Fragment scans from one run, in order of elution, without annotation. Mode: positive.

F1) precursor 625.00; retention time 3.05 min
98.0968 <137>
116.1073 <132>
149.0237 <133>
162.0382 <191>
279.0941 <126>
305.1575 <999>
306.1613 <122>
319.1364 <252>
389.1058 <165>
393.2467 <187>

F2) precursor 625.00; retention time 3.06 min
98.0969 <156>
116.1077 <135>
149.0237 <132>
162.0386 <181>
279.0942 <104>
305.1576 <999>
306.1629 <129>
319.1368 <213>
389.1052 <134>
393.2473 <159>

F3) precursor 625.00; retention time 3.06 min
98.0965 <138>
108.0444 <104>
116.1071 <128>
149.0237 <137>
162.0381 <172>
305.1572 <999>
306.1612 <124>
319.1368 <166>
389.1051 <124>
393.2469 <144>

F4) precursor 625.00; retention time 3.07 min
98.0967 <125>
108.0449 <112>
116.1073 <111>
149.0238 <108>
162.0382 <175>
305.1574 <999>
306.1614 <130>
319.1366 <141>
389.1061 <104>
393.2466 <137>

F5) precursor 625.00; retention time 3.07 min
98.0972 <102>
108.0449 <89>
116.1078 <86>
149.0239 <92>
162.0384 <174>
272.0496 <109>
305.1576 <999>
306.1622 <136>
319.1372 <127>
393.2478 <129>

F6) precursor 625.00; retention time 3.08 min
84.9602 <76>
98.0969 <77>
107.0733 <90>
162.0381 <173>
272.0497 <126>
279.0954 <77>
305.1574 <999>
306.1612 <119>
319.1372 <117>
393.2471 <122>

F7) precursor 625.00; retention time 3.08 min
107.0733 <95>
120.0813 <70>
162.0380 <179>
220.1342 <72>
226.0442 <78>
272.0497 <139>
305.1579 <999>
306.1615 <134>
319.1369 <118>
393.2481 <119>

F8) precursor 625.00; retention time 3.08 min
107.0739 <115>
120.0806 <75>
162.0381 <198>
220.1329 <95>
226.0435 <91>
272.0491 <143>
305.1576 <999>
306.1613 <130>
319.1364 <122>
393.2473 <112>

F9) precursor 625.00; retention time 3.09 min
107.0734 <124>
120.0808 <98>
162.0378 <195>
220.1334 <102>
226.0442 <95>
272.0493 <156>
305.1572 <999>
306.1620 <129>
319.1361 <129>
393.2467 <122>

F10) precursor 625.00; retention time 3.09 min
107.0734 <126>
120.0810 <121>
162.0382 <213>
220.1335 <131>
226.0442 <100>
272.0494 <153>
305.1573 <999>
306.1620 <133>
319.1362 <134>
393.2467 <124>

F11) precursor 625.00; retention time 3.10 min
107.0732 <116>
120.0811 <132>
162.0379 <222>
220.1333 <152>
226.0434 <100>
272.0491 <157>
305.1574 <999>
306.1616 <128>
319.1371 <142>
393.2466 <125>

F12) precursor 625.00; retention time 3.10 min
107.0738 <127>
120.0812 <151>
162.0383 <234>
220.1334 <152>
238.1446 <107>
272.0494 <165>
305.1574 <999>
306.1612 <129>
319.1370 <145>
393.2468 <128>

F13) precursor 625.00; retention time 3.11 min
107.0738 <131>
120.0809 <142>
162.0381 <231>
220.1334 <142>
238.1444 <104>
272.0489 <166>
305.1573 <999>
306.1614 <134>
319.1365 <120>
393.2469 <130>

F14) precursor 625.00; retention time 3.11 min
107.0735 <127>
120.0813 <153>
162.0382 <212>
220.1337 <132>
238.1442 <99>
272.0500 <162>
305.1578 <999>
306.1621 <135>
319.1372 <128>
393.2477 <134>

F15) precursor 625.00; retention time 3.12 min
107.0732 <135>
120.0811 <149>
162.0377 <223>
220.1333 <126>
238.1444 <111>
272.0495 <166>
305.1576 <999>
306.1614 <128>
319.1367 <162>
393.2469 <140>

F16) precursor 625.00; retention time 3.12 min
107.0740 <116>
120.0811 <161>
162.0380 <219>
220.1341 <132>
238.1447 <113>
272.0497 <162>
305.1577 <999>
306.1619 <129>
319.1371 <233>
393.2476 <154>

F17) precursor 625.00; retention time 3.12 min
120.0811 <178>
162.0378 <215>
220.1337 <136>
226.0444 <104>
238.1442 <121>
272.0499 <169>
305.1578 <999>
306.1614 <127>
319.1368 <316>
393.2470 <163>

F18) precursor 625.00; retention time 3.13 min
120.0808 <200>
162.0379 <209>
220.1335 <143>
226.0441 <95>
238.1445 <145>
272.0495 <156>
305.1575 <999>
306.1620 <134>
319.1369 <338>
393.2475 <173>

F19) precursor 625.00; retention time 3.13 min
120.0808 <179>
162.0379 <179>
220.1333 <135>
226.0444 <70>
238.1444 <142>
272.0494 <125>
305.1575 <999>
306.1616 <132>
319.1368 <244>
393.2468 <178>

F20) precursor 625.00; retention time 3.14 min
120.0807 <125>
162.0378 <126>
220.1336 <95>
226.0442 <58>
238.1445 <94>
272.0494 <88>
305.1575 <999>
306.1613 <127>
319.1366 <114>
393.2469 <178>

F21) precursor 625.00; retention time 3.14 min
120.0813 <79>
162.0381 <97>
220.1342 <61>
226.0445 <44>
238.1446 <60>
272.0500 <75>
305.1581 <999>
306.1621 <133>
319.1372 <47>
393.2479 <178>

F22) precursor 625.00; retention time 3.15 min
120.0813 <55>
162.0381 <94>
220.1337 <37>
226.0441 <46>
238.1441 <34>
272.0493 <82>
305.1578 <999>
305.3347 <38>
306.1619 <138>
393.2477 <174>

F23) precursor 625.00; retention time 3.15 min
120.0809 <39>
138.0668 <39>
162.0377 <109>
226.0438 <72>
272.0494 <122>
305.1577 <999>
305.3347 <35>
306.1617 <132>
393.2474 <183>
394.2505 <34>

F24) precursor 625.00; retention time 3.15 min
120.0810 <43>
138.0659 <53>
162.0379 <160>
201.0446 <40>
226.0439 <150>
272.0496 <245>
305.1575 <999>
306.1614 <130>
393.2477 <266>
394.2512 <51>

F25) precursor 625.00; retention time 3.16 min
138.0656 <71>
162.0379 <305>
201.0449 <76>
226.0441 <369>
272.0491 <564>
273.0519 <85>
305.1573 <999>
306.1615 <139>
393.2472 <535>
394.2502 <100>

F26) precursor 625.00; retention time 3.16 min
84.9600 <92>
162.0379 <459>
201.0452 <123>
226.0438 <543>
272.0493 <887>
273.0522 <131>
305.1575 <693>
306.1631 <95>
393.2473 <999>
394.2504 <192>

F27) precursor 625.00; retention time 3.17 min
84.9598 <80>
162.0381 <402>
201.0462 <122>
226.0439 <377>
272.0492 <668>
273.0518 <100>
279.0942 <89>
305.1573 <249>
393.2472 <999>
394.2505 <202>

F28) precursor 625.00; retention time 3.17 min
84.9603 <89>
120.0809 <78>
162.0379 <439>
201.0462 <104>
226.0435 <266>
272.0496 <474>
279.0939 <90>
305.1568 <104>
393.2472 <999>
394.2500 <192>

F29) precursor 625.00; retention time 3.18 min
84.9596 <107>
120.0806 <101>
134.0971 <110>
162.0379 <657>
201.0462 <140>
226.0438 <202>
272.0491 <371>
279.0939 <135>
393.2470 <999>
394.2493 <192>

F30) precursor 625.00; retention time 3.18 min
84.9604 <150>
91.0547 <160>
120.0818 <165>
162.0382 <999>
201.0471 <178>
226.0442 <149>
272.0507 <261>
279.0947 <183>
393.2476 <979>
394.2506 <171>

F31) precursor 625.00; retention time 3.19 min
84.9602 <165>
91.0547 <160>
118.0660 <138>
120.0815 <134>
128.0517 <148>
146.0970 <138>
162.0380 <999>
201.0470 <150>
279.0938 <139>
393.2471 <522>

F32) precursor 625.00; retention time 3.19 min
84.9601 <128>
91.0546 <131>
118.0650 <124>
120.0815 <123>
128.0507 <138>
134.0971 <121>
146.0968 <121>
162.0377 <999>
279.0946 <131>
393.2466 <250>

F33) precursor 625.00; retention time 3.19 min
91.0545 <118>
112.1126 <114>
118.0654 <123>
128.0503 <120>
162.0379 <999>
163.0413 <115>
279.0940 <112>
324.0914 <115>
393.2470 <141>
425.1418 <144>

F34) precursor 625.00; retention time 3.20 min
84.9601 <107>
91.0543 <111>
112.1128 <113>
118.0653 <118>
128.0508 <126>
134.0970 <114>
162.0377 <999>
279.0950 <98>
324.0906 <113>
425.1427 <218>

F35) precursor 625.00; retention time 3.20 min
84.9602 <108>
91.0544 <116>
112.1124 <114>
118.0653 <128>
128.0503 <135>
134.0973 <117>
162.0378 <999>
163.0417 <108>
279.0939 <123>
425.1421 <246>

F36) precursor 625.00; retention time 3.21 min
84.9604 <122>
112.1129 <126>
118.0653 <114>
128.0507 <131>
134.0971 <116>
162.0377 <999>
163.0414 <110>
279.0938 <111>
324.0909 <119>
425.1432 <210>

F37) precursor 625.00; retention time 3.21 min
91.0545 <118>
112.1128 <116>
118.0657 <120>
128.0508 <132>
134.0969 <136>
162.0377 <999>
163.0419 <113>
279.0943 <112>
324.0904 <135>
425.1417 <158>

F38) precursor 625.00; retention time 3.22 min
84.9601 <117>
91.0548 <121>
118.0655 <113>
128.0501 <133>
134.0966 <145>
162.0379 <999>
201.0476 <113>
279.0942 <135>
324.0922 <120>
380.2161 <124>

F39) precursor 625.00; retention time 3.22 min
84.9605 <121>
91.0542 <114>
128.0498 <114>
134.0968 <133>
162.0380 <999>
163.0420 <104>
201.0478 <103>
279.0945 <113>
324.0914 <121>
380.2153 <144>

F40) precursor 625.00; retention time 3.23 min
84.9605 <127>
91.0544 <128>
128.0515 <154>
134.0970 <133>
162.0378 <999>
163.0415 <117>
279.0943 <130>
324.0913 <126>
380.2162 <152>
392.2163 <121>

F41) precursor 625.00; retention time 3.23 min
84.9600 <106>
91.0543 <115>
128.0493 <102>
162.0377 <999>
163.0412 <110>
279.0944 <102>
324.0917 <112>
380.2153 <124>
392.2156 <135>
393.2458 <105>

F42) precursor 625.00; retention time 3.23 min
84.9603 <93>
91.0545 <107>
128.0495 <118>
134.0968 <98>
162.0382 <999>
163.0413 <102>
279.0965 <96>
324.0914 <120>
392.2170 <123>
393.2472 <108>

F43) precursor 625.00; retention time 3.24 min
91.0545 <92>
98.0969 <87>
118.0655 <88>
128.0504 <125>
162.0376 <999>
163.0414 <103>
279.0941 <101>
324.0903 <114>
392.2160 <106>
393.2459 <97>

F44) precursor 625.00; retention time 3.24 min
91.0546 <80>
117.0584 <92>
118.0659 <99>
128.0495 <110>
162.0378 <999>
163.0408 <108>
190.1228 <84>
324.0919 <125>
392.2151 <82>
393.2453 <95>

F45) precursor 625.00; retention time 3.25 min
91.0544 <72>
117.0587 <93>
118.0661 <94>
128.0500 <141>
162.0378 <999>
163.0406 <109>
190.1234 <79>
324.0909 <108>
392.2168 <72>
393.2455 <98>

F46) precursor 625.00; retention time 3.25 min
117.0580 <93>
118.0651 <86>
128.0500 <119>
162.0377 <999>
163.0406 <108>
204.9814 <67>
324.0910 <111>
380.2158 <75>
392.2162 <70>
393.2454 <95>

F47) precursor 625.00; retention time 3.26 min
117.0581 <83>
118.0654 <88>
128.0499 <126>
162.0375 <999>
163.0406 <109>
204.9811 <70>
324.0906 <104>
357.0197 <63>
380.2149 <61>
393.2461 <83>

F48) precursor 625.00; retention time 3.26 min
117.0584 <78>
118.0653 <80>
128.0501 <112>
162.0375 <999>
163.0410 <111>
204.9805 <58>
324.0908 <114>
357.0192 <56>
385.9723 <54>
393.2463 <71>

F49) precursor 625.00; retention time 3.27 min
117.0585 <69>
118.0651 <82>
128.0502 <108>
162.0376 <999>
163.0408 <110>
204.9813 <50>
324.0909 <123>
357.0190 <46>
385.9730 <46>
393.2467 <56>

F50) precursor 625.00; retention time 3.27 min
117.0583 <67>
118.0653 <82>
128.0502 <105>
162.0375 <999>
163.0406 <108>
204.9810 <49>
324.0908 <122>
357.0191 <45>
385.9714 <42>
393.2461 <56>

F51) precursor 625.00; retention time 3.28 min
117.0592 <75>
118.0653 <84>
128.0501 <114>
149.0239 <49>
162.0377 <999>
163.0409 <113>
204.9814 <51>
324.0911 <121>
385.9732 <47>
393.2470 <94>

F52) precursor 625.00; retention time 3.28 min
117.0587 <73>
118.0650 <90>
128.0499 <121>
149.0235 <55>
162.0375 <999>
163.0409 <109>
204.9814 <58>
324.0904 <110>
357.0189 <51>
393.2469 <164>

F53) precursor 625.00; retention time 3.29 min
117.0588 <87>
118.0653 <90>
128.0497 <127>
149.0236 <59>
162.0376 <999>
163.0410 <113>
174.1489 <54>
204.9812 <54>
324.0907 <99>
393.2470 <198>

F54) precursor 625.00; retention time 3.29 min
117.0583 <90>
118.0652 <94>
128.0493 <135>
149.0234 <67>
162.0375 <999>
163.0408 <115>
174.1488 <61>
204.9809 <59>
324.0905 <97>
393.2471 <190>

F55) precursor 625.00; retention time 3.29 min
117.0586 <98>
118.0654 <98>
128.0497 <143>
149.0237 <68>
162.0377 <999>
163.0411 <112>
174.1492 <72>
324.0910 <98>
357.0192 <55>
393.2467 <128>

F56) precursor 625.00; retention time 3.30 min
117.0582 <91>
118.0652 <94>
128.0497 <131>
149.0235 <66>
162.0375 <999>
163.0408 <110>
174.1483 <76>
324.0906 <97>
349.1826 <51>
393.2463 <71>

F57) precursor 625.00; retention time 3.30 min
117.0580 <81>
118.0650 <99>
128.0498 <129>
149.0235 <63>
162.0374 <999>
163.0411 <111>
174.1486 <74>
324.0907 <92>
349.1830 <68>
363.1627 <50>

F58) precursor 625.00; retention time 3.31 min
117.0582 <74>
118.0650 <93>
128.0497 <124>
149.0233 <57>
162.0374 <999>
163.0407 <112>
174.1489 <69>
222.1492 <52>
324.0906 <101>
349.1834 <79>

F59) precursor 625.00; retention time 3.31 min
117.0579 <72>
118.0652 <96>
128.0502 <127>
149.0238 <55>
162.0375 <999>
163.0408 <115>
174.1486 <65>
222.1495 <52>
324.0907 <101>
349.1830 <96>

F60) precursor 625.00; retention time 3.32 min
117.0578 <69>
118.0651 <98>
121.0891 <54>
128.0501 <128>
149.0235 <57>
162.0374 <999>
163.0408 <114>
174.1489 <63>
324.0907 <95>
349.1832 <118>

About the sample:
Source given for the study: cover crops
Sample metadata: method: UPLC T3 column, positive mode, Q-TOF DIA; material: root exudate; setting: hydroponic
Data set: CoverCrop RootExudates LCMS/MS DIA
Tags: cover crops, root exudates
Repository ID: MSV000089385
